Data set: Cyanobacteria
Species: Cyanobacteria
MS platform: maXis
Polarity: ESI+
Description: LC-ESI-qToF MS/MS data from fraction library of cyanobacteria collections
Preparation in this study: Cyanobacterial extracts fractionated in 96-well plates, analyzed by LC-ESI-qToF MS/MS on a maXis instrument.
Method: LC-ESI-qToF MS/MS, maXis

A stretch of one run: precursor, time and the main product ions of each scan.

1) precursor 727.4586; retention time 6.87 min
156.139 (101)
234.114 (98)
252.109 (90)
274.149 (75)
288.145 (73)
315.185 (75)
371.154 (86)
371.190 (101)
389.926 (73)
416.724 (86)
419.210 (80)
437.207 (88)
438.165 (98)
462.136 (94)
506.854 (88)
516.307 (94)
525.292 (73)
589.143 (73)
605.815 (82)
606.295 (88)
612.358 (318)
613.358 (293)
614.358 (73)
624.196 (80)
715.436 (90)
725.303 (82)
725.448 (335)
727.462 (999)

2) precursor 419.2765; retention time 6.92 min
116.909 (49)
127.036 (47)
155.069 (45)
168.173 (45)
171.061 (46)
176.125 (46)
262.117 (42)
271.188 (42)
277.093 (41)
293.135 (45)
297.284 (46)
311.193 (45)
323.228 (52)
334.255 (69)
343.193 (68)
362.672 (47)
374.186 (53)
375.042 (46)
397.155 (41)
416.244 (52)
416.707 (54)
417.207 (46)
417.268 (50)
419.275 (999)

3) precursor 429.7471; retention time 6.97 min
154.203 (116)
158.960 (107)
170.086 (111)
175.114 (95)
185.155 (99)
226.953 (198)
297.115 (111)
306.168 (111)
312.163 (99)
331.208 (172)
336.162 (101)
352.406 (95)
362.243 (99)
364.213 (95)
373.168 (95)
374.690 (95)
375.694 (103)
381.702 (999)
382.202 (553)
382.705 (395)
383.187 (103)
384.708 (99)
390.707 (99)
397.243 (133)
420.744 (238)
421.243 (145)
427.712 (105)
429.748 (837)

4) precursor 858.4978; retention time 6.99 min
97.066 (108)
302.180 (108)
439.253 (108)
473.141 (123)
512.299 (106)
565.221 (99)
602.175 (111)
632.357 (128)
652.332 (101)
663.339 (347)
664.339 (180)
665.375 (176)
677.353 (703)
678.351 (284)
681.360 (108)
682.404 (108)
744.462 (111)
748.383 (287)
759.942 (99)
762.405 (330)
763.425 (176)
764.413 (135)
773.448 (356)
774.455 (376)
775.111 (116)
775.464 (245)
776.449 (164)
858.497 (999)

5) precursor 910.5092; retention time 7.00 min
224.162 (84)
270.150 (83)
392.860 (79)
433.204 (86)
447.263 (101)
536.476 (107)
543.223 (97)
612.264 (92)
647.369 (145)
648.360 (83)
661.378 (217)
662.401 (121)
664.148 (99)
712.454 (112)
732.406 (189)
733.409 (105)
746.422 (327)
757.470 (259)
758.474 (145)
758.928 (94)
759.450 (132)
759.490 (108)
831.474 (86)
842.523 (999)
843.524 (593)
864.503 (213)
865.508 (81)
907.871 (81)

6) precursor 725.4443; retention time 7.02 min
225.123 (24)
234.106 (111)
288.157 (33)
289.152 (41)
375.254 (36)
401.242 (21)
403.239 (25)
404.159 (22)
429.740 (21)
441.353 (23)
464.470 (20)
500.283 (20)
504.273 (32)
515.300 (45)
598.352 (21)
599.346 (26)
611.343 (22)
612.362 (405)
613.366 (113)
614.365 (51)
625.387 (32)
668.032 (22)
681.456 (22)
695.433 (25)
696.441 (23)
704.464 (32)
723.316 (24)
725.445 (999)

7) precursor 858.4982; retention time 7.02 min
179.141 (62)
184.087 (71)
243.139 (68)
419.283 (92)
508.302 (66)
534.256 (73)
537.814 (65)
547.080 (63)
548.291 (63)
574.858 (69)
578.285 (66)
637.337 (66)
663.338 (210)
663.420 (79)
674.410 (66)
677.352 (346)
678.353 (125)
679.418 (66)
727.448 (92)
728.453 (63)
748.383 (107)
749.402 (103)
750.382 (76)
762.401 (267)
764.398 (109)
773.447 (361)
774.437 (194)
858.495 (999)

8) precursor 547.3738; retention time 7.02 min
96.039 (811)
121.053 (978)
133.977 (811)
135.083 (832)
175.950 (770)
178.125 (936)
186.088 (770)
218.083 (770)
247.206 (728)
291.228 (666)
299.191 (957)
303.143 (957)
311.208 (978)
429.744 (874)
430.751 (791)
436.924 (811)
441.186 (811)
450.786 (853)
464.235 (770)
465.247 (811)
487.101 (915)
501.317 (811)
526.993 (978)
527.492 (832)
528.988 (811)
529.363 (999)
530.371 (791)
539.731 (874)

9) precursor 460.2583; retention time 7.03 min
121.060 (155)
176.138 (147)
189.126 (155)
214.086 (222)
215.088 (215)
273.224 (147)
303.132 (147)
337.163 (215)
344.186 (215)
362.225 (155)
374.683 (170)
379.212 (170)
382.203 (219)
383.680 (177)
384.186 (166)
385.705 (189)
385.881 (189)
390.691 (181)
391.189 (155)
392.181 (151)
392.686 (207)
418.187 (200)
431.255 (158)
439.236 (177)
442.331 (151)
456.309 (147)
458.318 (204)
460.258 (999)

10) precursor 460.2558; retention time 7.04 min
98.975 (309)
158.975 (270)
187.985 (263)
211.040 (270)
219.105 (447)
227.128 (309)
249.141 (263)
277.156 (250)
288.803 (276)
290.979 (270)
316.174 (250)
337.165 (473)
339.355 (270)
374.676 (263)
386.205 (283)
390.683 (401)
405.196 (256)
416.849 (283)
427.943 (296)
429.719 (289)
430.247 (270)
440.742 (381)
441.215 (276)
441.317 (388)
448.267 (270)
457.237 (276)
458.224 (355)
460.261 (999)

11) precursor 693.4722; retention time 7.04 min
138.064 (80)
180.114 (64)
203.067 (67)
218.101 (71)
316.953 (69)
361.305 (71)
385.193 (69)
420.902 (65)
444.889 (80)
496.899 (95)
559.806 (82)
598.357 (78)
628.898 (64)
693.475 (999)

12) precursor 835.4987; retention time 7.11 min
452.213 (41)
648.354 (42)
733.404 (41)
831.468 (919)
832.474 (999)
833.482 (388)
835.499 (377)
